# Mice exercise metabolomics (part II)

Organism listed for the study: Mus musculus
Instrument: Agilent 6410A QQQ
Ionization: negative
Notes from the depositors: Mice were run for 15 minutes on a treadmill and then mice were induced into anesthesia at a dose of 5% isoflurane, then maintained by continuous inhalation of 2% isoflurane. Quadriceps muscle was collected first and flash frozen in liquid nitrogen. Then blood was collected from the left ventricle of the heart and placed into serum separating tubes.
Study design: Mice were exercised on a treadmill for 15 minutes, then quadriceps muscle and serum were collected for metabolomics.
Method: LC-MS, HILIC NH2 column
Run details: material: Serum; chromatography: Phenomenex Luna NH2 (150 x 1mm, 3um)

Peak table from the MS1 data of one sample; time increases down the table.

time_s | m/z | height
967 | 1087.953 | 4.0e3
967 | 685.511 | 2.1e3
967 | 543.481 | 2.1e3
967 | 212.023 | 2.0e3
967 | 423.945 | 1.7e3
967 | 1027.521 | 1.6e3
967 | 715.477 | 1.5e3
967 | 1087.454 | 1.4e3
968 | 1124.906 | 4.8e3
968 | 812.899 | 3.0e3
968 | 796.925 | 2.6e3
968 | 745.945 | 2.4e3
968 | 348.001 | 2.4e3
968 | 1057.487 | 1.8e3
968 | 257.024 | 1.8e3
968 | 132.940 | 1.6e3
968 | 830.868 | 1.5e3
968 | 734.453 | 1.4e3
968 | 764.927 | 1.3e3
969 | 742.959 | 2.4e3
969 | 910.954 | 2.1e3
969 | 899.466 | 1.8e3
969 | 1105.930 | 1.7e3
969 | 140.006 | 1.5e3
969 | 322.992 | 1.4e3
969 | 1141.883 | 1.4e3
970 | 1065.975 | 4.7e3
970 | 542.979 | 4.4e3
970 | 758.935 | 3.8e3
970 | 513.513 | 3.8e3
970 | 370.974 | 3.5e3
970 | 561.956 | 2.2e3
970 | 482.897 | 1.7e3
970 | 1046.500 | 1.4e3
970 | 166.012 | 1.4e3
971 | 440.909 | 5.5e3
971 | 500.916 | 4.8e3
971 | 880.988 | 2.9e3
971 | 442.907 | 2.6e3
971 | 727.467 | 2.2e3
971 | 716.477 | 1.9e3
971 | 929.930 | 1.7e3
971 | 1146.889 | 1.5e3
971 | 248.969 | 1.5e3
972 | 1102.925 | 6.1e3
972 | 531.989 | 5.7e3
972 | 757.937 | 4.4e3
972 | 504.888 | 3.6e3
972 | 464.942 | 2.9e3
972 | 550.966 | 2.9e3
972 | 480.900 | 2.6e3
972 | 1140.881 | 2.5e3
972 | 738.458 | 1.7e3
972 | 1162.863 | 1.6e3
972 | 236.860 | 1.4e3
972 | 544.878 | 1.3e3
973 | 488.913 | 5.2e3
973 | 426.935 | 3.0e3
973 | 496.875 | 2.2e3
973 | 828.873 | 1.7e3
973 | 436.959 | 1.6e3
973 | 404.954 | 1.4e3
975 | 1195.029 | 2.2e3
975 | 220.887 | 1.6e3
976 | 865.011 | 5.5e3
976 | 965.968 | 4.7e3
976 | 902.966 | 3.0e3
976 | 863.010 | 2.7e3
976 | 847.034 | 2.0e3
976 | 924.946 | 1.8e3
976 | 940.920 | 1.4e3
977 | 849.036 | 4.5e3
977 | 826.056 | 4.0e3
977 | 825.053 | 3.3e3
977 | 886.991 | 3.1e3
977 | 1085.954 | 2.4e3
977 | 687.036 | 1.9e3
977 | 885.992 | 1.9e3
977 | 1179.054 | 1.8e3
977 | 1123.912 | 1.7e3
977 | 871.014 | 1.3e3
977 | 268.052 | 1.3e3
978 | 519.015 | 6.1e3
978 | 1101.930 | 2.9e3
978 | 517.013 | 2.8e3
978 | 409.056 | 2.7e3
978 | 407.041 | 2.7e3
978 | 316.051 | 2.7e3
978 | 493.029 | 2.3e3
978 | 848.037 | 1.9e3
978 | 751.933 | 1.9e3
978 | 156.994 | 1.8e3
978 | 590.950 | 1.7e3
978 | 408.052 | 1.6e3
978 | 1156.083 | 1.6e3
978 | 809.080 | 1.5e3
978 | 1178.056 | 1.3e3
979 | 532.986 | 6.0e3
979 | 533.987 | 5.8e3
979 | 811.083 | 4.4e3
979 | 864.014 | 3.8e3
979 | 988.077 | 3.2e3
979 | 223.058 | 3.0e3
979 | 518.014 | 2.7e3
979 | 1194.028 | 2.6e3
979 | 312.879 | 2.5e3
979 | 810.082 | 2.1e3
979 | 1172.056 | 2.0e3
979 | 1139.898 | 1.6e3
979 | 574.979 | 1.5e3
979 | 939.925 | 1.5e3
979 | 833.060 | 1.4e3
980 | 879.992 | 6.4e3
980 | 1026.031 | 5.5e3
980 | 841.034 | 4.7e3
980 | 840.032 | 4.4e3
980 | 787.893 | 3.7e3
980 | 917.946 | 3.3e3
980 | 878.988 | 3.0e3
980 | 877.987 | 2.7e3
980 | 901.969 | 2.7e3
980 | 138.944 | 2.0e3
980 | 314.877 | 2.0e3
980 | 172.958 | 2.0e3
980 | 900.966 | 1.8e3
980 | 916.944 | 1.3e3
981 | 1056.986 | 5.7e3
981 | 1019.033 | 4.8e3
981 | 1187.038 | 1.9e3
981 | 342.994 | 1.6e3
981 | 183.000 | 1.4e3
981 | 295.040 | 1.3e3
982 | 1063.979 | 4.3e3
982 | 1117.910 | 2.1e3
982 | 248.972 | 1.8e3
982 | 419.927 | 1.6e3
982 | 154.918 | 1.4e3
983 | 771.919 | 6.4e3
983 | 755.945 | 4.9e3
983 | 1048.010 | 3.1e3
983 | 1138.899 | 2.3e3
983 | 1032.022 | 2.0e3
983 | 1123.924 | 1.9e3
983 | 495.879 | 1.7e3
983 | 827.891 | 1.7e3
983 | 342.999 | 1.6e3
983 | 487.919 | 1.4e3
984 | 1109.919 | 4.9e3
984 | 300.013 | 4.4e3
984 | 325.991 | 4.3e3
984 | 299.005 | 4.2e3
984 | 1116.921 | 4.0e3
984 | 1055.990 | 3.8e3
984 | 802.870 | 3.8e3
984 | 1093.945 | 3.7e3
984 | 1100.944 | 3.5e3
984 | 336.031 | 3.3e3
984 | 140.964 | 3.2e3
984 | 1010.056 | 3.1e3
984 | 227.995 | 3.1e3
984 | 1025.034 | 3.0e3
984 | 507.214 | 2.9e3
984 | 1131.899 | 2.8e3
984 | 1005.049 | 2.7e3
984 | 1080.958 | 2.4e3
984 | 629.105 | 2.4e3
984 | 499.926 | 2.3e3
984 | 1154.876 | 2.1e3
984 | 1147.878 | 2.0e3
984 | 649.081 | 1.9e3
984 | 1069.992 | 1.5e3
984 | 211.027 | 1.4e3
984 | 1077.970 | 1.3e3
985 | 1078.964 | 6.4e3
985 | 786.896 | 5.6e3
985 | 770.922 | 2.9e3
985 | 972.103 | 2.3e3
985 | 739.968 | 2.3e3
985 | 519.871 | 2.2e3
985 | 788.896 | 2.0e3
985 | 811.908 | 1.9e3
985 | 842.862 | 1.8e3
985 | 513.848 | 1.3e3
986 | 455.895 | 5.8e3
986 | 627.102 | 5.5e3
986 | 1062.990 | 4.4e3
986 | 255.026 | 4.4e3
986 | 417.941 | 3.6e3
986 | 391.004 | 3.2e3
986 | 750.941 | 2.8e3
986 | 1085.969 | 2.3e3
986 | 210.029 | 1.7e3
986 | 741.971 | 1.7e3
986 | 1115.927 | 1.4e3
986 | 1084.968 | 1.4e3
986 | 1140.898 | 1.4e3
987 | 732.967 | 3.3e3
987 | 408.974 | 2.9e3
987 | 59.024 | 2.9e3
987 | 503.904 | 2.4e3
